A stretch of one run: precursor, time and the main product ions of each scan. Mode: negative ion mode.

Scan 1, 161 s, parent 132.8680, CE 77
56.0878/2,
61.4871/2,
65.0145/4,
97.3965/3,
132.8681/100

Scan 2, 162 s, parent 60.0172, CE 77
59.0140/1,
59.9856/1,
60.0173/100

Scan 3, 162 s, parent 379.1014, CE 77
66.3939/23,
71.6440/25,
76.6725/24,
83.2017/24,
135.0316/100,
274.9547/26

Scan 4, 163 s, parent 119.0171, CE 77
60.9752/13,
76.9702/50,
82.9202/7,
119.0170/100

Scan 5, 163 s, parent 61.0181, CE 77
61.0181/100

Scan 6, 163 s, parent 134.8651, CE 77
41.0146/2,
64.0068/2,
65.0146/22,
66.0099/11,
92.0256/100,
134.8656/11

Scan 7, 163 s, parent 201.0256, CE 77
59.0139/100,
138.8172/10,
157.0369/10,
201.0260/9

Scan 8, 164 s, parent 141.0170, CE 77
59.0139/100

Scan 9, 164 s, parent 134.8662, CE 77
41.0146/2,
65.0147/21,
66.0099/11,
92.0256/100,
134.8656/10

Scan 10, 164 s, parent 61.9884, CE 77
45.9936/6,
61.9885/100

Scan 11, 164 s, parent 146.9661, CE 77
40.6341/2,
40.6796/3,
45.9936/3,
51.2707/2,
61.9885/100,
84.8140/2,
90.3424/2,
95.0827/2,
135.3839/2,
138.4414/2

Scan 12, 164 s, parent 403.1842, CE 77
61.9885/100,
234.2806/37,
301.7524/44,
340.1870/47

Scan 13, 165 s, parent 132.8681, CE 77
57.9070/3,
65.0149/4,
106.0415/4,
132.8681/100

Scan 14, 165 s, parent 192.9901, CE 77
47.9036/10,
86.9775/9,
92.0256/15,
135.0316/100

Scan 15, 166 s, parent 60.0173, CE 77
59.9858/1,
60.0173/100

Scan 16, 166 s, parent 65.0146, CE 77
64.0068/3,
65.0146/100

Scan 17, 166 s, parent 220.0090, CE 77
61.9885/57,
65.0148/11,
92.0256/16,
135.0315/100

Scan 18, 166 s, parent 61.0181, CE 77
61.0181/100

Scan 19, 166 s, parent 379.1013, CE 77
78.9941/15,
92.0258/14,
135.0314/100,
339.0865/14

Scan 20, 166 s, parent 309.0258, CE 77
52.0237/3,
65.0148/8,
92.0258/12,
135.0315/100

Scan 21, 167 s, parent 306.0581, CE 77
61.9884/100

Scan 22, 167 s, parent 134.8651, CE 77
41.0146/2,
64.0068/2,
65.0146/23,
66.0098/11,
92.0255/100,
133.0162/2,
134.8656/7

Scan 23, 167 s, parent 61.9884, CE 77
45.9935/7,
61.9885/100

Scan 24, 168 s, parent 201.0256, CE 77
49.3371/14,
59.0139/100,
71.0746/12,
94.0452/11,
119.5213/11

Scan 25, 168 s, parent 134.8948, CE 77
41.0146/2,
65.0146/21,
66.0099/10,
92.0256/100,
134.8947/3

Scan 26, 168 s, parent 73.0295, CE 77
59.7760/3,
73.0296/100

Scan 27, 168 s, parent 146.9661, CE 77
45.9936/3,
61.9885/100

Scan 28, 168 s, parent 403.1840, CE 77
56.0093/45,
61.9885/100,
69.0207/40,
300.5269/45

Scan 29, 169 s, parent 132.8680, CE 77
45.4426/3,
60.1801/3,
91.2320/3,
132.8681/100

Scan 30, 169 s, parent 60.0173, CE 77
60.0173/100

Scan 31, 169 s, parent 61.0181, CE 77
61.0182/100

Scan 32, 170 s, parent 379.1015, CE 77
61.4396/35,
112.7196/43,
121.8399/35,
135.0315/100,
160.2538/34,
172.2295/39,
221.5871/36,
311.5458/38,
373.7750/42

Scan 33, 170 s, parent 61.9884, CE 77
45.9935/7,
61.9885/100

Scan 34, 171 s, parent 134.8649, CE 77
41.0146/3,
65.0146/23,
66.0099/11,
92.0255/100,
134.8657/13

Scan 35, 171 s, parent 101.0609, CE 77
67.9426/13,
101.0610/100

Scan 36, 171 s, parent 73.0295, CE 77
59.1656/3,
73.0296/100

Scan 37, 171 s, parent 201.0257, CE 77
46.0197/8,
59.0139/100,
142.8674/11,
179.9727/11

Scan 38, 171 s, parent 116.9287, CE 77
71.0505/9,
99.9261/37,
116.9288/100

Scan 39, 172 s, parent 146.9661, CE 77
45.9936/4,
61.9884/100

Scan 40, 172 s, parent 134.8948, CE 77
41.0146/2,
65.0146/23,
66.0099/11,
92.0255/100,
134.8947/6

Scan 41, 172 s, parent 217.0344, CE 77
59.0139/79,
92.0256/20,
135.0315/100,
174.9921/32

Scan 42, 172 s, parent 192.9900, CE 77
46.2431/16,
63.9358/16,
135.0320/100

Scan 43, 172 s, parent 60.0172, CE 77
60.0173/100

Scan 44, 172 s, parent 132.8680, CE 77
40.1412/1,
46.2717/2,
46.6397/2,
46.7325/2,
65.0147/3,
84.2860/2,
86.9006/2,
114.2739/2,
132.8680/100

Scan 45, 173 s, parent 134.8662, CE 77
41.0146/2,
65.0146/23,
66.0099/10,
92.0256/100,
133.0156/2,
134.8657/21

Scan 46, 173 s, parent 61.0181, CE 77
61.0182/100

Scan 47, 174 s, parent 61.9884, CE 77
45.9935/7,
61.9885/100

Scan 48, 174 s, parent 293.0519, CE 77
65.0144/5,
71.0141/5,
96.9596/5,
135.0314/44,
140.9507/4,
192.1165/10,
220.1467/49,
220.1715/5,
221.1548/100,
236.1053/55,
257.8687/3,
274.8808/10

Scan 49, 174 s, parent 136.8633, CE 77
57.8906/7,
65.0157/7,
136.8630/100

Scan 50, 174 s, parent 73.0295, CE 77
61.3905/2,
73.0296/100

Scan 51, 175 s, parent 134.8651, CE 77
41.0145/3,
65.0146/24,
66.0097/10,
92.0255/100,
99.9261/3,
134.8657/74

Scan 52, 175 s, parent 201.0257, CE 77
49.2195/9,
50.6265/9,
59.0140/100,
60.1001/9,
60.9083/9,
95.6778/9,
129.2182/9

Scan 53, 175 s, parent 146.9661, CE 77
45.9936/4,
61.9885/100

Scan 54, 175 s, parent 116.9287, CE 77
59.0138/6,
66.5039/6,
74.5497/5,
99.9259/39,
116.9287/100

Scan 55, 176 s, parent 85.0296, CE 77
61.8673/37,
85.0299/100

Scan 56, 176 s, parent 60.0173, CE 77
59.9856/1,
60.0173/100

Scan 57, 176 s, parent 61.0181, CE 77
61.0182/100

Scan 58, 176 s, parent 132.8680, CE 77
53.2185/2,
61.0074/2,
65.9737/2,
78.6493/2,
113.2794/2,
132.8681/100

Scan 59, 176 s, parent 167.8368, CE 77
42.4218/11,
49.6933/11,
53.3435/11,
63.0126/10,
65.8615/11,
132.8681/100

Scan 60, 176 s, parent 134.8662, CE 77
65.0146/17,
66.0098/6,
92.0256/55,
99.9259/4,
108.8784/3,
134.8656/100

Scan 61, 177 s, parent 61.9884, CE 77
45.9935/6,
61.9884/100

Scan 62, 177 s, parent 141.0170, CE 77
59.0139/100

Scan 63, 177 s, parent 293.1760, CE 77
71.0141/7,
192.1160/8,
220.1470/52,
221.1550/100,
236.1055/57,
274.8816/11,
283.1331/4

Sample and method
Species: Escherichia coli
Acquired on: Thermo Orbitrap Exploris 240
Preparation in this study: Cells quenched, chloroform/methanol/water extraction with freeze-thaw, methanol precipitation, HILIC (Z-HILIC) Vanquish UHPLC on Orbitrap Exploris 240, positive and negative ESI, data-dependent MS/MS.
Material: bacterial cell pellet
Time: 0 h
Strain: clinical isolate
Dose: 4x MIC
Dataset: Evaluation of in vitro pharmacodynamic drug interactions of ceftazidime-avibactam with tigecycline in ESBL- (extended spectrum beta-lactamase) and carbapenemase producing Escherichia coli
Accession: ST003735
